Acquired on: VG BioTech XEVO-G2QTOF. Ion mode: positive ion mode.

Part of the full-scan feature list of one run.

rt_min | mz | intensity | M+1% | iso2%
4.37 | 311.240 | 4.7e2 | - | -
4.37 | 593.199 | 4.7e2 | - | -
4.37 | 544.223 | 4.4e2 | - | -
4.37 | 195.061 | 3.7e2 | - | -
4.37 | 451.251 | 3.7e2 | - | -
4.37 | 459.317 | 3.3e2 | - | -
4.37 | 315.137 | 2.8e2 | - | -
4.37 | 549.202 | 2.6e2 | - | -
4.37 | 463.321 | 2.3e2 | - | -
4.37 | 137.094 | 2.3e2 | - | -
4.37 | 422.193 | 2.2e2 | - | -
4.37 | 441.268 | 1.8e2 | - | -
4.37 | 601.249 | 1.8e2 | - | -
4.37 | 145.099 | 1.4e2 | - | -
4.38 | 254.150 | 3.7e2 | - | -
4.38 | 201.158 | 3.3e2 | - | -
4.38 | 187.092 | 1.7e2 | - | -
4.38 | 220.175 | 1.7e2 | - | -
4.38 | 161.130 | 1.7e2 | - | -
4.40 | 203.179 | 3.4e2 | - | -
4.40 | 449.213 | 2.2e2 | - | -
4.40 | 151.079 | 2.0e2 | - | -
4.40 | 165.090 | 1.8e2 | - | -
4.40 | 555.359 | 1.6e2 | - | -
4.41 | 163.038 | 3.5e2 | - | -
4.41 | 141.091 | 3.1e2 | - | -
4.41 | 624.267 | 2.8e2 | - | -
4.41 | 467.215 | 2.7e2 | - | -
4.41 | 593.222 | 2.4e2 | - | -
4.41 | 485.239 | 1.7e2 | - | -
4.41 | 189.164 | 1.3e2 | - | -
4.41 | 358.204 | 2.1e2 | - | -
4.41 | 205.072 | 2.0e2 | - | -
4.41 | 438.254 | 1.7e2 | - | -
4.42 | 439.281 | 4.3e2 | - | -
4.42 | 814.297 | 2.9e2 | - | -
4.42 | 441.302 | 2.7e2 | - | -
4.42 | 536.256 | 1.9e2 | - | -
4.42 | 814.266 | 1.7e2 | - | -
4.42 | 130.965 | 2.5e2 | - | -
4.42 | 269.187 | 1.9e2 | - | -
4.42 | 494.207 | 1.7e2 | - | -
4.42 | 159.117 | 1.5e2 | - | -
4.42 | 209.157 | 5.7e2 | - | -
4.42 | 613.220 | 2.7e2 | - | -
4.42 | 327.226 | 2.2e2 | - | -
4.42 | 475.309 | 1.7e2 | - | -
4.42 | 203.173 | 1.6e2 | - | -
4.42 | 625.289 | 1.6e2 | - | -
4.42 | 590.258 | 1.3e2 | - | -
4.43 | 608.269 | 3.7e2 | - | -
4.43 | 453.256 | 2.8e2 | - | -
4.43 | 473.284 | 2.0e2 | - | -
4.43 | 346.132 | 1.9e2 | - | -
4.43 | 153.124 | 1.6e2 | - | -
4.43 | 267.169 | 1.5e2 | - | -
4.43 | 485.228 | 1.5e2 | - | -
4.43 | 453.275 | 1.2e2 | - | -
4.43 | 585.241 | 5.3e2 | - | -
4.43 | 605.271 | 4.0e2 | - | -
4.43 | 613.234 | 3.0e2 | - | -
4.43 | 624.302 | 2.8e2 | - | -
4.43 | 550.214 | 2.6e2 | - | -
4.43 | 887.427 | 2.5e2 | - | -
4.43 | 182.984 | 2.0e2 | - | -
4.43 | 571.281 | 1.7e2 | - | -
4.43 | 852.432 | 1.5e2 | - | -
4.43 | 145.051 | 1.5e2 | - | -
4.43 | 254.154 | 1.5e2 | - | -
4.43 | 449.234 | 1.3e2 | - | -
4.43 | 109.100 | 1.3e2 | - | -
4.44 | 550.222 | 2.8e2 | - | -
4.44 | 853.404 | 1.9e2 | - | -
4.44 | 377.176 | 1.2e2 | - | -
4.44 | 607.282 | 5.1e2 | - | -
4.44 | 221.188 | 2.6e2 | - | -
4.44 | 350.155 | 2.4e2 | - | -
4.44 | 479.307 | 1.7e2 | - | -
4.44 | 128.950 | 1.6e2 | - | -
4.44 | 452.248 | 1.5e2 | - | -
4.44 | 491.293 | 1.5e2 | - | -
4.44 | 345.240 | 1.4e2 | - | -
4.45 | 371.208 | 3.5e2 | - | -
4.45 | 503.260 | 2.9e2 | - | -
4.45 | 1019.136 | 1.8e2 | - | -
4.45 | 397.216 | 1.7e2 | - | -
4.45 | 589.272 | 1.4e2 | - | -
4.45 | 614.227 | 1.3e2 | - | -
4.45 | 607.264 | 4.3e2 | - | -
4.45 | 605.250 | 3.0e2 | - | -
4.45 | 501.234 | 2.4e2 | - | -
4.45 | 844.292 | 2.0e2 | - | -
4.45 | 377.161 | 2.0e2 | - | -
4.45 | 1358.175 | 1.7e2 | - | -
4.45 | 539.250 | 1.7e2 | - | -
4.45 | 220.179 | 1.2e2 | - | -
4.46 | 604.256 | 7.0e2 | - | -
4.46 | 593.311 | 5.3e2 | - | -
4.46 | 1357.853 | 4.0e2 | - | -
4.46 | 659.299 | 2.6e2 | - | -
4.46 | 1018.895 | 1.9e2 | - | -
4.46 | 621.344 | 5.3e2 | - | -
4.46 | 441.289 | 4.4e2 | 36 | -
4.46 | 439.284 | 4.4e2 | - | -
4.46 | 421.273 | 3.4e2 | - | -
4.46 | 141.086 | 3.1e2 | - | -
4.46 | 607.290 | 3.0e2 | - | -
4.46 | 622.358 | 2.9e2 | - | -
4.46 | 483.228 | 2.5e2 | - | -
4.46 | 621.368 | 2.3e2 | - | -
4.46 | 365.136 | 2.1e2 | - | -
4.46 | 679.362 | 2.1e2 | - | -
4.46 | 437.271 | 1.6e2 | - | -
4.46 | 179.107 | 1.2e2 | - | -
4.47 | 459.283 | 4.6e2 | - | -
4.47 | 421.279 | 3.8e2 | - | -
4.47 | 622.259 | 3.3e2 | - | -
4.47 | 149.045 | 2.3e2 | - | -
4.47 | 1018.150 | 2.2e2 | 77 | -
4.47 | 137.097 | 1.9e2 | - | -
4.47 | 145.099 | 1.6e2 | - | -
4.48 | 175.148 | 6.3e2 | - | -
4.48 | 416.265 | 3.2e2 | - | -
4.48 | 381.133 | 2.9e2 | - | -
4.48 | 314.140 | 2.4e2 | - | -
4.48 | 194.083 | 1.6e2 | - | -
4.50 | 158.961 | 6.4e2 | - | -
4.50 | 381.144 | 4.6e2 | - | -
4.50 | 133.101 | 4.2e2 | - | -
4.50 | 237.185 | 2.9e2 | - | -
4.50 | 485.247 | 2.7e2 | - | -
4.50 | 596.303 | 2.1e2 | - | -
4.50 | 127.041 | 1.7e2 | - | -
4.50 | 470.256 | 1.7e2 | - | -
4.51 | 611.306 | 3.0e2 | - | -
4.51 | 578.286 | 2.3e2 | - | -
4.51 | 648.223 | 1.8e2 | - | -
4.52 | 610.294 | 6.1e2 | - | -
4.52 | 135.118 | 2.6e2 | - | -
4.52 | 411.177 | 2.5e2 | - | -
4.52 | 163.041 | 1.4e2 | - | -
4.54 | 381.137 | 5.0e2 | - | -
4.54 | 893.495 | 3.7e2 | - | -
4.54 | 588.260 | 2.7e2 | - | -
4.54 | 389.125 | 2.5e2 | - | -
4.54 | 119.086 | 2.3e2 | - | -
4.54 | 575.390 | 1.3e2 | - | -
4.55 | 810.350 | 6.8e2 | 30 | -
4.55 | 233.117 | 3.5e2 | - | -
4.55 | 451.253 | 2.9e2 | - | -
4.55 | 185.078 | 2.5e2 | - | -
4.57 | 584.218 | 6.5e2 | - | -
4.57 | 467.237 | 4.4e2 | - | -
4.57 | 203.180 | 3.7e2 | - | -
4.57 | 575.274 | 3.3e2 | - | -
4.57 | 469.241 | 3.0e2 | - | -
4.57 | 531.204 | 2.2e2 | - | -
4.61 | 451.244 | 3.7e2 | - | -
4.61 | 283.168 | 2.7e2 | - | -
4.65 | 83.085 | 5.1e2 | - | -
4.65 | 947.470 | 5.1e2 | - | -
4.65 | 785.414 | 4.2e2 | - | -
4.65 | 135.081 | 2.7e2 | - | -
4.65 | 339.115 | 2.2e2 | - | -
4.65 | 253.185 | 2.0e2 | - | -
4.65 | 199.146 | 1.6e2 | - | -
4.67 | 565.211 | 7.2e2 | - | -
4.67 | 175.148 | 6.9e2 | - | -
4.67 | 325.116 | 5.1e2 | - | -
4.67 | 177.057 | 4.2e2 | - | -
4.67 | 611.272 | 3.0e2 | - | -
4.67 | 101.097 | 3.0e2 | - | -
4.67 | 769.335 | 2.9e2 | - | -
4.68 | 1338.527 | 5.4e2 | - | -
4.68 | 143.071 | 4.2e2 | - | -
4.68 | 139.076 | 2.0e2 | - | -
4.68 | 163.060 | 1.5e2 | - | -
4.70 | 327.231 | 5.7e2 | - | -
4.70 | 365.143 | 5.4e2 | - | -
4.70 | 435.254 | 5.2e2 | - | -
4.70 | 739.335 | 5.2e2 | - | -
4.70 | 409.166 | 4.6e2 | - | -
4.70 | 221.191 | 3.9e2 | - | -
4.70 | 147.117 | 3.8e2 | - | -
4.70 | 569.230 | 3.3e2 | - | -
4.70 | 707.368 | 2.8e2 | - | -
4.70 | 427.319 | 2.8e2 | - | -
4.70 | 767.373 | 2.6e2 | - | -
4.70 | 365.134 | 2.6e2 | - | -
4.70 | 1337.835 | 2.0e2 | - | -
4.70 | 652.252 | 1.7e2 | - | -
4.70 | 1339.831 | 1.4e2 | - | -
4.71 | 133.103 | 3.8e2 | - | -
4.71 | 435.245 | 3.3e2 | - | -
4.71 | 735.317 | 2.7e2 | - | -
4.71 | 502.253 | 2.6e2 | - | -
4.73 | 133.099 | 7.2e2 | - | -
4.73 | 137.094 | 2.1e2 | - | -
4.73 | 265.158 | 1.7e2 | - | -
4.73 | 499.308 | 1.2e2 | - | -
